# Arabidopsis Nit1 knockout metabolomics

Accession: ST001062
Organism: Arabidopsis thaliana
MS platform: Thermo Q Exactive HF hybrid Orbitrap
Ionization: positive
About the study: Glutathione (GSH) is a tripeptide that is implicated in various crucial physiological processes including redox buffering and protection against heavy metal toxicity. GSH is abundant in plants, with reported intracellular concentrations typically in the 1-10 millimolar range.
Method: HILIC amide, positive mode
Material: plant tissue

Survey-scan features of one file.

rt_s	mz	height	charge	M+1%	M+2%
509	184.074	3.0e6	-	-	-
509	263.253	2.6e6	-	-	-
509	253.117	2.5e6	-	-	-
509	259.254	2.0e6	-	-	-
509	64.777	1.9e6	-	-	-
509	256.975	1.9e6	-	-	-
510	149.279	2.6e6	-	-	-
510	144.923	2.5e6	-	-	-
510	263.249	1.8e6	-	-	-
510	253.121	1.7e6	-	-	-
510	98.984	1.6e6	-	-	-
510	247.058	5.4e6	-	-	-
510	147.568	4.0e6	-	-	-
510	146.587	4.0e6	-	-	-
510	169.058	3.6e6	-	-	-
510	130.459	1.7e6	-	-	-
510	171.077	7.5e6	-	-	-
510	293.146	7.4e6	-	-	-
510	393.127	4.2e6	-	-	-
510	129.643	1.5e6	-	-	-
511	102.055	9.6e6	-	-	-
511	144.921	4.1e6	-	-	-
511	149.281	4.0e6	-	-	-
511	129.066	3.8e6	-	-	-
511	151.102	2.2e6	-	-	-
511	185.033	2.0e6	-	-	-
511	131.882	1.6e6	-	-	-
511	135.081	7.6e6	-	-	-
511	128.256	2.0e6	-	-	-
511	102.074	1.8e6	-	-	-
511	192.050	2.1e6	-	-	-
512	344.091	7.4e6	1	16	-
512	485.162	3.6e6	-	-	-
512	356.119	4.0e6	-	-	-
513	316.187	1.3e6	-	-	-
513	323.131	5.9e6	-	-	-
513	278.117	5.8e6	-	-	-
514	117.030	6.5e6	-	-	-
514	130.045	5.7e6	-	-	-
514	353.117	4.0e6	-	-	-
514	178.059	2.5e6	-	-	-
514	132.048	2.0e6	-	-	-
514	212.176	3.6e6	-	-	-
514	230.187	2.1e6	-	-	-
514	258.218	1.6e6	-	-	-
514	261.108	3.2e6	-	-	-
514	83.060	1.9e6	-	-	-
514	243.098	1.9e6	-	-	-
514	235.093	1.3e6	-	-	-
515	266.124	9.0e6	1	12	-
515	346.125	3.6e6	-	-	-
515	244.130	3.6e6	-	-	-
515	199.044	3.4e6	-	-	-
515	133.061	2.5e6	-	-	-
515	215.018	2.5e6	-	-	-
515	251.106	1.5e6	-	-	-
515	172.072	1.5e6	-	-	-
515	448.167	1.4e6	-	-	-
515	323.145	1.3e6	-	-	-
515	249.108	1.3e6	-	-	-
515	375.099	1.3e6	-	-	-
515	265.103	8.0e6	1	17	-
515	256.130	3.5e6	-	-	-
515	198.089	2.4e6	-	-	-
515	120.066	2.4e6	-	-	-
515	360.151	1.9e6	-	-	-
515	221.114	1.4e6	-	-	-
515	280.139	1.4e6	-	-	-
515	427.165	1.4e6	-	-	-
515	229.082	1.2e6	-	-	-
516	88.076	5.7e6	-	-	-
516	118.086	2.6e6	-	-	-
516	294.166	2.5e6	-	-	-
516	457.112	2.1e6	-	-	-
516	74.097	1.8e6	-	-	-
516	247.093	1.4e6	-	-	-
516	293.135	3.8e6	-	-	-
516	286.213	2.9e6	-	-	-
516	230.114	1.9e6	-	-	-
516	288.142	1.5e6	-	-	-
516	309.129	1.3e6	-	-	-
516	275.124	1.3e6	-	-	-
517	242.187	2.7e6	-	-	-
517	142.098	1.7e6	-	-	-
517	130.083	1.5e6	-	-	-
517	152.092	1.3e6	-	-	-
517	276.186	4.6e6	1	6	-
517	138.596	4.4e6	-	-	-
517	233.113	1.3e6	-	-	-
517	309.116	4.0e6	-	-	-
519	265.115	1.1e7	-	-	-
519	360.140	1.4e6	-	-	-
519	150.076	6.4e6	-	-	-
519	499.135	6.3e6	1	31	-
519	98.024	5.8e6	-	-	-
519	155.043	4.2e6	-	-	-
519	131.205	2.9e6	-	-	-
519	171.017	2.7e6	-	-	-
519	134.955	2.6e6	-	-	-
519	157.061	2.5e6	-	-	-
519	70.029	9.1e6	-	-	-
519	475.178	2.7e6	-	-	-
519	132.641	2.1e6	-	-	-
519	133.483	2.0e6	-	-	-
520	385.129	5.7e6	1	17	-
520	302.135	1.3e6	-	-	-
520	163.071	3.3e6	-	-	-
520	293.117	1.7e6	-	-	-
520	105.074	1.4e6	-	-	-
520	279.101	3.9e6	-	-	-
520	145.885	3.1e6	-	-	-
520	150.286	3.1e6	-	-	-
520	131.047	1.9e6	-	-	-
520	153.092	1.7e6	-	-	-
521	149.058	1.0e7	-	-	-
521	133.069	5.6e6	-	-	-
521	131.034	5.5e6	-	-	-
521	171.077	4.1e6	-	-	-
521	147.567	3.7e6	-	-	-
521	148.556	3.5e6	-	-	-
521	85.029	3.3e6	-	-	-
521	145.883	3.2e6	-	-	-
521	150.287	3.0e6	-	-	-
521	147.565	3.6e6	-	-	-
521	145.145	3.4e6	-	-	-
521	148.558	3.2e6	-	-	-
521	425.203	2.6e6	-	-	-
521	490.177	2.0e6	-	-	-
522	220.082	8.7e6	-	-	-
522	218.114	4.8e6	-	-	-
522	323.194	2.3e6	-	-	-
522	322.143	1.4e6	-	-	-
522	162.076	1.1e7	-	-	-
522	180.087	5.0e6	-	-	-
522	277.103	1.3e6	-	-	-
522	228.171	6.6e6	-	-	-
522	201.160	3.1e6	-	-	-
522	218.066	2.0e6	-	-	-
523	70.065	4.8e6	-	-	-
523	197.173	1.8e6	-	-	-
523	368.734	1.7e6	-	-	-
523	280.085	8.4e6	1	10	-
523	177.100	7.2e6	-	-	-
523	172.145	4.5e6	-	-	-
523	186.160	1.5e6	-	-	-
523	158.093	1.4e6	-	-	-
523	116.071	6.7e6	1	5	-
523	214.059	5.0e6	-	-	-
523	198.085	4.6e6	-	-	-
523	115.087	4.6e6	-	-	-
523	114.055	3.0e6	-	-	-
523	133.097	2.7e6	-	-	-
523	185.165	1.9e6	-	-	-
523	142.098	1.9e6	-	-	-
523	296.134	1.6e6	-	-	-
523	98.060	1.5e6	-	-	-
524	288.203	2.0e6	-	-	-
524	247.177	1.8e6	-	-	-
524	160.074	1.8e6	-	-	-
524	100.076	9.1e6	-	-	-
524	232.202	7.5e6	1	11	-
524	261.156	3.2e6	-	-	-
524	456.163	2.4e6	-	-	-
524	130.098	2.2e6	-	-	-
524	147.149	1.8e6	-	-	-
524	250.092	1.5e6	-	-	-
525	301.170	5.7e6	1	15	-
525	275.172	2.3e6	-	-	-
525	315.101	2.0e6	-	-	-
525	224.113	1.7e6	-	-	-
525	171.149	9.9e6	1	9	-
525	88.076	5.6e6	1	5	-
525	198.097	1.7e6	-	-	-
526	164.092	1.1e7	1	6	-
526	360.150	7.8e6	1	14	-
526	202.166	5.8e6	1	9	-
526	189.173	3.6e6	-	-	-
526	277.140	3.6e6	1	12	-
526	431.119	2.1e6	-	-	-
526	279.169	1.7e6	-	-	-
526	238.092	1.3e6	-	-	-
526	337.161	5.1e6	1	14	-
526	264.108	4.9e6	-	-	-
526	244.202	2.9e6	-	-	-
526	389.156	1.5e6	-	-	-
527	100.076	9.1e6	1	7	-
527	124.087	3.7e6	-	-	-
527	291.119	2.7e6	-	-	-
527	256.129	2.4e6	-	-	-
527	333.177	2.0e6	-	-	-
527	308.146	1.5e6	-	-	-
527	322.107	1.3e6	-	-	-
527	280.103	8.7e6	1	12	-
527	246.061	3.7e6	1	12	-
527	265.086	3.5e6	-	-	-
527	204.148	3.1e6	-	-	-
527	428.098	2.2e6	-	-	-
527	74.097	1.9e6	-	-	-
527	262.092	1.6e6	-	-	-
527	287.135	1.4e6	-	-	-
527	72.081	6.2e6	-	-	-
528	129.037	1.3e6	-	-	-
528	130.716	4.2e6	-	-	-
528	131.543	4.0e6	-	-	-
529	97.076	7.1e6	-	-	-
529	615.242	6.3e6	1	30	-
529	577.469	1.7e6	-	-	-
529	524.521	7.6e6	-	-	-
529	115.100	3.5e6	-	-	-
529	66.068	8.8e6	-	-	-
529	158.027	4.2e6	-	-	-
529	232.120	1.4e6	-	-	-
530	132.983	5.0e6	-	-	-
530	73.064	1.8e6	-	-	-
530	132.400	1.5e6	-	-	-
530	129.877	1.5e6	-	-	-
531	131.157	9.7e6	-	-	-
531	129.313	4.9e6	-	-	-
531	173.021	2.7e6	-	-	-
531	433.265	1.8e6	-	-	-
531	333.272	1.0e7	1	7	-
531	204.148	2.5e6	-	-	-
531	297.228	2.2e6	-	-	-
531	248.208	1.8e6	-	-	-
531	325.250	1.7e6	-	-	-
531	263.033	1.7e6	-	-	-
531	98.984	1.6e6	-	-	-
532	162.076	5.6e6	-	-	-
533	131.545	2.0e6	-	-	-
533	261.251	1.6e6	-	-	-
533	324.247	1.2e7	-	-	-
533	180.087	4.2e6	-	-	-
533	129.315	2.7e6	-	-	-
533	180.032	1.8e6	-	-	-
533	217.082	1.4e6	-	-	-
533	131.147	1.9e6	-	-	-
534	158.027	5.4e6	-	-	-
534	66.068	4.8e6	-	-	-
534	151.625	2.7e6	2	23	-
535	131.103	3.6e6	-	-	-
535	336.096	2.2e6	-	-	-
535	301.115	3.5e6	1	17	-
535	287.135	3.2e6	-	-	-
535	183.087	1.6e6	-	-	-
536	337.124	3.5e6	1	14	-
536	161.140	2.9e6	-	-	-
536	277.187	2.6e6	-	-	-
536	244.202	1.6e6	-	-	-
537	471.104	1.0e7	1	20	14
537	289.151	6.2e6	1	14	-
537	170.093	3.4e6	-	-	-
537	76.039	1.7e6	-	-	-
537	131.125	9.7e6	-	-	-
537	286.114	6.5e6	1	9	-
537	353.156	1.6e6	-	-	-
538	219.171	7.8e6	1	11	-
538	170.058	2.5e6	-	-	-
539	231.098	3.8e6	-	-	-
539	325.043	3.6e6	-	-	-
539	439.252	1.9e6	-	-	-
539	202.126	1.6e6	-	-	-
539	353.124	2.0e6	-	-	-
539	234.164	2.0e6	-	-	-
540	339.108	1.5e6	-	-	-
540	258.145	8.3e6	1	13	-
540	184.063	7.5e6	-	-	-
540	199.132	4.5e6	2	21	-
540	258.110	2.7e6	-	-	-
541	61.022	1.8e6	-	-	-
541	245.090	1.5e6	-	-	-
541	206.152	7.0e6	2	21	-
541	184.057	2.2e6	-	-	-
541	746.236	1.7e6	-	-	-
542	188.151	8.5e6	1	8	-
542	184.083	8.6e6	-	-	-
542	187.071	6.4e6	-	-	-
542	184.118	3.0e6	-	-	-
542	184.026	1.7e6	-	-	-
542	181.062	1.5e6	-	-	-
543	206.055	1.8e6	-	-	-
543	184.066	1.0e7	-	-	-
543	205.082	8.5e6	1	8	-
543	492.196	8.0e6	1	20	-
543	247.177	2.9e6	-	-	-
543	550.206	2.6e6	-	-	-
543	91.783	2.1e6	-	-	-
543	222.029	2.0e6	-	-	-
543	187.161	1.8e6	-	-	-
543	104.107	1.6e6	-	-	-
544	181.059	1.9e6	-	-	-
544	183.387	1.4e6	-	-	-
544	125.000	4.7e6	-	-	-
544	86.097	2.4e6	-	-	-
544	242.078	1.4e6	-	-	-
544	304.151	3.6e6	-	-	-
544	365.167	1.6e6	-	-	-
545	91.058	5.9e6	-	-	-
545	132.126	5.7e6	-	-	-
545	136.057	3.4e6	-	-	-
545	296.161	3.0e6	-	-	-
545	476.161	1.3e6	-	-	-
545	321.130	1.2e7	1	12	-
545	369.250	1.1e7	1	16	-
545	185.128	8.2e6	2	24	-
545	185.071	4.7e6	-	-	-
545	289.224	4.0e6	-	-	-
545	119.053	3.2e6	-	-	-
545	146.081	2.5e6	-	-	-
545	70.029	2.1e6	-	-	-
545	183.390	2.1e6	-	-	-
545	184.761	2.0e6	-	-	-
545	305.146	1.6e6	-	-	-
545	129.066	1.4e6	-	-	-
545	72.081	5.1e6	-	-	-
545	60.056	1.8e6	-	-	-
545	233.655	1.4e6	-	-	-
546	279.155	1.7e6	-	-	-
546	174.160	6.2e6	-	-	-
546	258.145	4.5e6	-	-	-
546	321.177	2.8e6	-	-	-
546	313.169	1.9e6	-	-	-
547	163.071	3.1e6	-	-	-
547	343.234	2.2e6	-	-	-
547	358.211	1.1e7	1	13	-
547	273.108	9.1e6	1	11	-
547	172.121	2.7e6	-	-	-
547	225.087	1.4e6	-	-	-
547	77.281	6.5e6	-	-	-
547	77.282	4.1e6	-	-	-
547	323.109	1.9e6	-	-	-
547	261.054	1.4e6	-	-	-
548	142.027	4.9e6	-	-	-
548	176.141	1.8e6	-	-	-
548	130.123	1.3e6	-	-	-
548	130.086	8.6e6	-	-	-
548	372.201	4.8e6	1	15	-
548	258.156	4.1e6	1	15	-
548	98.984	3.4e6	-	-	-
549	130.050	7.6e6	-	-	-
549	342.140	3.6e6	-	-	-
549	190.132	3.1e6	-	-	-
549	188.151	1.4e6	-	-	-
549	100.076	6.5e6	-	-	-
549	252.108	5.7e6	-	-	-
549	360.150	4.9e6	1	15	-
549	309.151	4.7e6	-	-	-
549	256.130	2.8e6	-	-	-
549	219.098	1.7e6	-	-	-
549	270.101	1.4e6	-	-	-
549	84.081	5.0e6	-	-	-
549	344.135	1.8e6	-	-	-
549	192.380	1.5e6	-	-	-
549	189.876	1.5e6	-	-	-
549	372.226	1.4e6	-	-	-
550	190.157	1.0e7	-	-	-
550	186.021	1.8e6	-	-	-
550	192.378	1.8e6	-	-	-
550	233.161	2.6e6	-	-	-
550	188.448	1.4e6	-	-	-
550	144.138	1.4e6	-	-	-
551	259.093	6.3e6	1	16	-
551	220.082	6.1e6	1	12	-
551	128.071	5.1e6	1	6	-
551	297.118	2.0e6	-	-	-
551	276.119	7.9e6	1	11	-
551	124.096	2.4e6	-	-	-
551	305.146	1.8e6	-	-	-
551	61.544	1.3e6	-	-	-
552	238.092	5.2e6	1	11	-
552	177.087	2.7e6	-	-	-
552	244.166	2.5e6	-	-	-
552	184.028	2.2e6	-	-	-
552	222.061	1.4e6	-	-	-
552	434.187	1.1e7	1	18	-
552	296.117	1.0e7	-	-	-
552	250.092	6.5e6	1	13	-
552	255.108	2.6e6	-	-	-
552	550.198	1.4e6	-	-	-
552	439.143	1.3e6	-	-	-
552	360.070	1.2e6	-	-	-
552	417.161	2.9e6	1	16	-
552	231.098	1.4e6	-	-	-
553	256.085	7.7e6	-	-	-
553	293.098	5.1e6	-	-	-
553	395.130	4.9e6	1	15	-
553	130.050	8.4e6	-	-	-
554	260.172	3.1e6	1	14	-
555	288.119	3.2e6	1	16	-
555	492.193	2.7e6	-	-	-
555	247.140	1.6e6	-	-	-
555	264.175	1.5e6	-	-	-
555	184.064	2.7e6	-	-	-
555	344.195	2.6e6	-	-	-
556	275.135	1.1e7	1	13	-
556	130.050	8.8e6	1	7	-
556	88.076	5.3e6	-	-	-
556	118.086	2.7e6	-	-	-
556	184.066	2.2e6	-	-	-
556	425.177	1.4e6	-	-	-
556	277.151	1.3e6	-	-	-
